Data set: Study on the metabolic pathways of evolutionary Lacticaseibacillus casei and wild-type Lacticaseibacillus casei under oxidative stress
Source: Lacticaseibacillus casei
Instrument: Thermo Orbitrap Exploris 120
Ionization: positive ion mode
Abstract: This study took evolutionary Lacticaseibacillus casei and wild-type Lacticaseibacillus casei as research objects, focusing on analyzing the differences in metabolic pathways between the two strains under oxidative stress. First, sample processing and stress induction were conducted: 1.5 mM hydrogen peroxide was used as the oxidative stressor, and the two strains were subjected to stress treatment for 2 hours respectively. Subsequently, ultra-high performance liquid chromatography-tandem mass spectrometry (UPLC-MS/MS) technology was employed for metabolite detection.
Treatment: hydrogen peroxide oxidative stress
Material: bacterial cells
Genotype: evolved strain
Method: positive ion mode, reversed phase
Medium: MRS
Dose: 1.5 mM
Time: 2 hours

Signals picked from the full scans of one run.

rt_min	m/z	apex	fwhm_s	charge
3.87	766.7895	2.8e6	3	-
3.87	722.0940	2.4e6	3	-
3.87	502.6371	2.3e6	2	-
3.87	73.5992	2.1e6	2	-
3.87	527.6609	1.1e7	3	3
3.87	536.6608	8.6e6	3	3
3.87	531.6538	6.5e6	3	-
3.87	806.9654	5.9e6	3	2
3.87	681.8950	4.3e6	3	2
3.87	766.1201	3.5e6	2	-
3.88	546.8406	5.4e6	2	-
3.88	703.9080	5.3e6	3	2
3.88	435.2702	5.0e6	2	2
3.88	485.7932	4.8e6	2	-
3.88	598.3725	3.5e6	3	2
3.88	781.1295	3.4e6	2	-
3.88	597.3645	3.1e6	3	-
3.88	580.3374	2.2e6	2	-
3.88	456.6044	2.1e6	2	-
3.88	817.9875	1.4e7	3	2
3.88	555.3539	6.1e6	2	2
3.88	538.3298	5.4e6	3	2
3.88	443.7831	5.2e6	2	-
3.88	477.2792	5.0e6	2	2
3.88	452.2960	4.9e6	3	2
3.88	582.2193	3.2e6	2	-
3.88	751.7793	3.1e6	3	3
3.88	558.6632	3.0e6	4	3
3.89	566.0116	9.0e6	2	3
3.89	551.3362	8.2e6	3	3
3.89	471.2798	4.7e6	2	3
3.89	507.8066	2.3e6	2	-
3.89	560.3368	1.5e7	3	3
3.89	831.4876	1.3e7	2	2
3.89	557.0117	1.3e7	3	3
3.89	840.0005	8.2e6	3	2
3.89	603.3586	6.9e6	3	2
3.89	573.3390	4.4e6	2	3
3.89	620.3864	4.3e6	3	2
3.89	465.7964	4.1e6	2	-
3.89	828.9782	3.8e6	4	2
3.89	850.9905	3.7e6	3	2
3.89	780.7953	2.7e6	2	1
3.89	476.9555	2.2e6	2	-
3.89	810.8145	2.2e6	2	-
3.90	853.5005	8.7e6	2	2
3.90	625.3705	6.6e6	3	2
3.90	577.3669	5.8e6	2	2
3.90	725.9213	4.7e6	3	2
3.90	474.3095	4.5e6	2	2
3.90	568.8536	4.2e6	2	-
3.90	499.2930	3.5e6	2	2
3.90	873.0037	2.3e6	2	2
3.90	825.1565	2.2e6	1	-
3.90	870.5268	1.6e7	3	2
3.90	586.3628	1.5e7	3	3
3.90	736.9432	1.4e7	3	2
3.90	571.6870	1.4e7	3	3
3.90	575.0116	1.0e7	2	3
3.90	284.1393	9.6e6	2	-
3.90	485.9555	7.9e6	3	3
3.90	580.6869	6.0e6	3	3
3.90	862.0135	5.4e6	3	2
3.90	747.9344	4.5e6	3	2
3.90	457.2840	3.1e6	2	-
3.90	884.0273	3.1e6	3	2
3.90	588.0137	3.1e6	3	3
3.90	560.8416	2.9e6	3	2
3.90	530.2955	2.6e6	3	-
3.90	839.4980	2.1e6	3	-
3.90	406.2485	2.1e6	4	-
3.91	758.9561	9.3e6	3	2
3.91	500.6309	8.4e6	3	3
3.91	589.6872	6.7e6	3	3
3.91	506.3065	4.5e6	3	3
3.91	517.6575	3.8e6	3	3
3.91	795.4716	3.4e6	4	-
3.91	582.3558	3.0e6	3	2
3.91	491.6307	2.9e6	4	3
3.91	511.9821	2.7e6	2	3
3.91	590.8670	2.5e6	2	-
3.91	584.0114	1.5e7	3	3
3.91	892.5400	9.3e6	3	2
3.91	889.4820	8.4e6	3	1
3.91	875.5142	4.1e6	3	2
3.91	599.3811	3.9e6	2	2
3.91	496.3223	3.5e6	2	-
3.91	770.4493	3.3e6	3	-
3.91	487.8089	2.5e6	1	2
3.91	602.6892	2.5e6	2	3
3.91	898.0299	2.4e6	3	2
3.91	779.4514	2.1e6	1	-
3.92	772.4565	1.1e7	3	2
3.92	601.0381	1.0e7	3	3
3.92	515.3062	1.0e7	3	3
3.92	615.7135	8.4e6	3	3
3.92	780.9694	7.2e6	3	2
3.92	647.3855	7.2e6	2	2
3.92	604.3632	5.9e6	4	3
3.92	914.5528	5.5e6	3	2
3.92	595.3626	5.2e6	3	3
3.92	642.3999	4.7e6	3	2
3.92	655.8940	3.4e6	2	2
3.92	791.9605	3.0e6	3	2
3.92	479.2981	2.4e6	3	-
3.92	598.6869	1.0e7	3	3
3.92	669.3980	5.3e6	3	2
3.92	520.9820	4.7e6	2	3
3.92	526.6577	2.6e6	2	3
3.93	529.9818	8.9e6	3	3
3.93	664.4124	5.8e6	3	2
3.93	613.3599	5.7e6	3	3
3.93	794.4693	5.6e6	3	2
3.93	532.3328	5.6e6	3	3
3.93	610.0379	3.8e6	2	3
3.93	535.6574	3.8e6	2	3
3.93	802.9825	3.7e6	3	2
3.93	619.0382	3.0e6	3	-
3.93	769.9467	2.8e6	3	-
3.93	441.2229	2.6e6	2	-
3.93	518.3354	2.4e6	2	-
3.93	624.7134	2.4e6	3	3
3.93	811.4955	1.2e7	3	2
3.93	547.0084	6.0e6	3	3
3.93	630.3898	5.8e6	3	3
3.93	691.4117	4.3e6	3	2
3.93	645.4000	4.0e6	3	3
3.93	541.3330	3.6e6	2	3
3.93	621.3930	3.1e6	3	2
3.93	825.9589	2.6e6	2	-
3.93	936.5667	2.5e6	3	2
3.93	824.9955	2.3e6	3	2
3.93	813.9732	2.3e6	3	2
3.93	628.8848	2.0e6	5	-
3.93	833.5092	7.5e6	3	2
3.93	686.4263	7.4e6	3	2
3.93	544.6573	6.8e6	3	3
3.93	628.0378	3.9e6	3	-
3.93	643.4084	2.2e6	4	-
3.93	556.0086	2.2e6	2	3
3.93	628.7067	2.2e6	4	-
3.94	336.2101	7.6e6	3	2
3.94	708.4385	7.2e6	3	2
3.94	559.6671	4.0e6	3	3
3.94	816.4835	3.7e6	3	2
3.94	550.3332	3.2e6	3	3
3.94	642.7131	2.6e6	3	3
3.94	648.3886	2.6e6	5	1
3.94	838.4968	2.1e6	4	2
3.94	639.3896	2.1e6	3	3
3.94	665.4176	2.0e6	4	2
3.94	671.4137	1.1e7	3	-
3.94	561.6839	6.1e6	2	3
3.94	730.4523	5.5e6	3	2
3.94	855.5218	5.0e6	3	2
3.94	645.0646	4.4e6	3	-
3.94	612.3554	3.1e6	3	-
3.94	565.0087	2.6e6	3	3
3.94	659.7402	2.6e6	3	3
3.94	356.2181	2.4e6	4	-
3.94	721.9296	2.4e6	4	-
3.94	570.6836	2.1e6	3	3
3.95	672.4118	8.0e6	4	1
3.95	576.3594	5.8e6	3	3
3.95	752.4644	5.7e6	3	1
3.95	591.0347	3.9e6	3	-
3.95	713.4251	3.7e6	3	2
3.95	735.4380	2.9e6	2	2
3.95	877.5357	2.7e6	3	2
3.95	574.0082	3.4e6	4	-
3.95	717.4388	2.0e6	6	-
3.96	588.6835	2.1e6	5	3
3.96	109.1012	2.1e6	2	-
3.96	743.9450	2.1e6	4	2
3.96	591.3675	4.0e6	5	-
3.96	752.9664	3.8e6	3	2
3.96	635.3922	3.5e6	4	-
3.96	605.7102	3.2e6	3	3
3.96	711.4066	2.2e6	2	2
3.97	774.4777	4.2e6	3	2
3.97	796.4907	3.0e6	3	2
3.98	501.7869	2.8e6	2	2
3.99	81.5206	2.9e6	48	-
4.00	526.2713	2.3e6	2	2
4.04	798.3930	2.8e6	2	1
4.04	399.7000	2.0e6	2	2
4.05	163.1330	1.4e7	2	1
4.05	185.1149	3.5e6	3	1
4.05	107.0703	3.3e6	3	-
4.07	146.0602	2.2e6	2	1
4.08	300.1448	2.0e6	2	1
4.09	90.5070	4.8e6	15	-
4.10	643.8483	5.0e6	2	2
4.11	747.3726	2.3e6	2	1
4.15	90.5070	5.4e6	3	-
4.15	100.0758	1.5e7	4	-
4.15	227.1754	2.4e6	46	-
4.16	102.0339	2.3e6	23	-
4.16	183.0781	3.4e6	2	1
4.16	83.0604	3.2e6	2	-
4.21	83.0604	2.8e6	2	-
4.21	285.0758	1.3e7	2	1
4.22	88.0757	5.0e6	83	-
4.22	329.2549	2.7e6	2	1
4.23	100.0757	1.5e7	9	-
4.23	118.0863	9.3e6	41	-
4.23	102.0339	2.4e6	5	-
4.25	90.5070	6.3e6	5	-
4.28	224.1281	3.7e6	49	-
4.29	90.5070	6.8e6	3	-
4.30	102.0338	2.5e6	1	-
4.31	136.0757	4.0e6	3	1
4.31	99.5123	3.3e6	21	-
4.31	90.0550	2.1e6	4	-
4.31	112.0180	1.2e7	17	-
4.32	309.0871	2.4e6	2	1
4.33	91.5047	2.9e6	10	-
4.33	100.0757	1.5e7	14	-
4.33	262.2377	3.6e6	2	1
4.35	90.5069	7.9e6	2	-
4.37	102.0338	2.5e6	5	-
4.37	269.1359	5.2e6	3	1
4.38	90.5069	8.6e6	2	-
4.38	247.1540	2.8e6	3	1
4.39	136.0757	7.6e6	2	1
4.39	90.0550	2.1e6	9	-
4.40	102.0338	2.4e6	1	-
4.41	90.5069	8.7e6	1	-
4.42	102.0338	2.3e6	7	-
4.43	90.5069	9.3e6	1	-
4.43	111.5219	3.6e6	17	-
4.44	132.1019	4.4e6	24	-
4.45	226.1801	7.5e6	2	1
4.45	244.1906	7.4e6	2	1
4.46	118.0863	8.8e6	2	1
4.46	83.0604	3.1e6	11	-
4.46	250.1437	2.0e6	2	1
4.47	90.5069	9.4e6	1	-
4.47	173.1648	2.6e6	2	1
4.48	111.5218	4.0e6	6	-
4.48	295.2267	2.6e6	3	1
4.49	91.5046	3.8e6	9	-
4.49	90.5069	9.5e6	2	-
4.49	99.5122	4.3e6	11	-
4.52	90.5069	1.0e7	1	-
4.52	91.5046	3.9e6	2	-
4.53	357.2860	3.8e6	2	1
4.55	83.0604	2.8e6	5	-
4.56	216.1594	2.3e6	2	1
4.56	88.0757	4.3e6	5	-
4.58	90.5069	1.1e7	4	-
4.58	91.5046	4.4e6	5	-
4.59	118.0862	8.7e6	12	-
4.59	943.5266	5.5e6	2	1
4.59	102.0338	2.1e6	3	-
4.59	83.0604	2.9e6	2	-
4.60	90.5069	1.1e7	1	-
4.62	163.0389	9.2e6	2	1
4.62	195.0651	3.1e6	2	1
4.63	113.0167	3.4e6	22	-
4.63	131.5335	4.8e6	18	-
4.63	255.0763	3.3e6	2	1
4.64	90.5069	1.3e7	2	-
4.64	232.1331	6.8e6	9	1
4.64	378.3214	6.6e6	3	1
4.64	113.0167	3.3e6	1	-
4.65	422.3475	3.0e6	2	1
4.66	91.5046	4.9e6	4	-
4.66	90.5069	1.3e7	2	-
4.67	362.3264	6.9e6	3	1
4.67	90.0549	2.2e6	1	-
4.68	110.0201	2.0e6	2	-
4.69	100.5099	2.2e6	7	-
4.69	99.5122	5.4e6	3	-
4.69	83.0604	3.6e6	8	-
4.70	288.2550	3.2e6	2	1
4.70	111.5218	5.8e6	12	-
4.70	99.5122	4.9e6	1	-
4.70	132.1019	4.5e6	133	-
4.70	110.0200	2.6e6	4	-
4.71	91.5046	5.4e6	2	-
4.71	88.0757	4.5e6	7	-
4.71	190.1226	1.0e7	2	1
4.71	113.0166	3.6e6	6	-
4.71	272.2582	2.8e6	2	1
4.71	90.0549	2.2e6	5	-
4.71	112.5199	2.1e6	3	-
4.72	99.5122	4.9e6	2	-
4.73	100.5099	2.3e6	8	-
4.74	91.5046	5.7e6	3	-
4.74	332.3157	3.7e6	2	1
4.75	89.5067	2.2e6	6	-
4.75	199.1804	2.2e6	3	1
4.75	83.0604	4.2e6	4	1
4.76	373.2737	2.9e6	2	1
4.77	223.0964	5.3e6	2	1
4.77	101.0709	2.4e6	5	-
4.77	149.0233	4.8e6	2	1
4.78	99.5124	5.4e6	3	-
4.78	112.5199	2.3e6	3	-
4.79	111.5218	7.1e6	15	-
4.79	113.0167	4.5e6	3	-
4.79	90.0549	2.3e6	2	-
4.79	238.1258	2.2e6	2	1
4.80	290.2962	1.2e7	2	-
4.80	113.0167	4.0e6	1	-
4.80	83.0604	3.9e6	4	-
4.80	288.3108	3.7e6	2	-
4.80	228.1957	5.2e6	4	1
4.80	288.3062	3.6e6	2	-
4.80	186.9809	2.6e6	77	-
4.80	112.5198	2.2e6	1	-
4.81	99.5124	4.4e6	2	-
4.81	90.0550	2.3e6	11	-
4.81	90.5069	1.4e7	3	-
4.81	184.9855	6.1e6	83	-
4.81	286.2740	3.8e6	3	1
4.81	332.3158	1.0e7	2	1
4.83	113.0166	4.4e6	2	-
4.83	90.5069	1.4e7	2	-
4.83	279.0932	2.8e6	3	1
4.84	385.3173	3.3e6	2	1
4.85	302.2689	4.1e6	2	1
4.86	91.5046	5.6e6	4	-
4.87	198.1852	7.9e6	2	1
4.87	286.2740	9.5e6	2	1
4.88	83.0604	2.8e6	3	-
4.90	118.0862	7.3e6	11	-
4.92	302.2690	3.4e6	3	1
4.92	112.5199	2.3e6	11	-
4.92	91.5046	5.6e6	2	-
4.92	197.0480	2.1e6	2	2
4.93	214.0895	9.9e6	2	1
4.94	158.1539	7.3e6	2	1
4.94	83.0604	2.8e6	2	-
4.94	225.1960	2.7e6	2	1
4.95	90.5069	1.5e7	2	-
4.95	279.2318	1.3e7	4	1
4.96	91.5046	6.1e6	2	-
4.96	357.2788	3.8e6	2	1
4.96	362.3265	2.6e6	2	1
4.96	211.0865	4.5e6	2	1
4.96	346.3316	2.8e6	2	1
4.97	318.3003	1.0e7	2	1
4.97	258.2791	3.2e6	2	1
4.98	90.5069	1.4e7	2	-
4.98	297.2423	1.1e7	4	1
4.98	91.5046	5.2e6	1	-
4.98	83.0604	2.9e6	2	-
4.98	99.5122	5.7e6	18	-
4.98	89.5067	2.1e6	2	-
4.99	113.0169	3.8e6	2	-
5.01	91.5046	5.6e6	2	-
5.01	90.5069	1.5e7	2	-
5.02	118.0862	6.8e6	6	-
5.02	83.0604	2.8e6	3	-
5.03	91.5046	5.8e6	1	-
5.05	139.9879	2.2e6	82	-
5.05	91.5046	6.0e6	1	-
5.06	172.1695	5.4e6	2	1
5.06	113.0166	4.7e6	7	-
5.06	100.5099	2.4e6	12	-
5.06	90.5069	1.5e7	2	-
5.06	83.0604	3.3e6	9	-
5.07	277.2159	2.4e6	4	1
5.07	313.2373	2.1e6	2	1
5.07	295.2267	2.0e6	5	1
5.08	100.5099	2.3e6	3	-
5.09	124.0869	2.1e6	23	-
5.10	91.5046	6.4e6	3	-
5.10	284.9108	3.0e6	61	-
5.10	89.5067	2.4e6	7	-
5.11	360.3471	4.1e6	2	1
5.14	304.2998	8.4e6	2	1
5.16	312.2533	2.9e6	5	1
5.17	314.3053	4.3e6	2	1
5.19	421.3172	1.3e7	2	1
5.19	398.2413	9.1e6	2	1
5.19	387.1930	2.1e6	2	1
5.19	90.5069	1.5e7	3	-
5.21	110.0200	3.9e6	12	-
5.23	215.1576	2.7e6	2	1
5.23	83.0604	2.6e6	2	-
5.23	100.5099	2.2e6	18	-
5.23	91.5046	6.0e6	5	-
5.24	437.1935	9.2e6	3	1
5.24	846.4424	4.1e6	2	1
5.25	330.3367	6.7e6	2	1
5.25	315.2531	2.6e6	2	1
5.25	90.5069	1.4e7	2	-
5.25	279.2319	1.2e7	3	1
5.25	297.2424	8.7e6	5	1
5.26	346.3316	5.7e6	3	1
5.26	323.1466	3.9e6	4	1
5.27	318.1912	3.2e6	4	1
5.28	90.5069	1.4e7	2	-
5.32	90.5069	1.4e7	2	-
5.33	90.5069	1.5e7	1	-
5.34	437.1933	9.6e6	3	1
5.34	846.4423	2.6e6	2	1
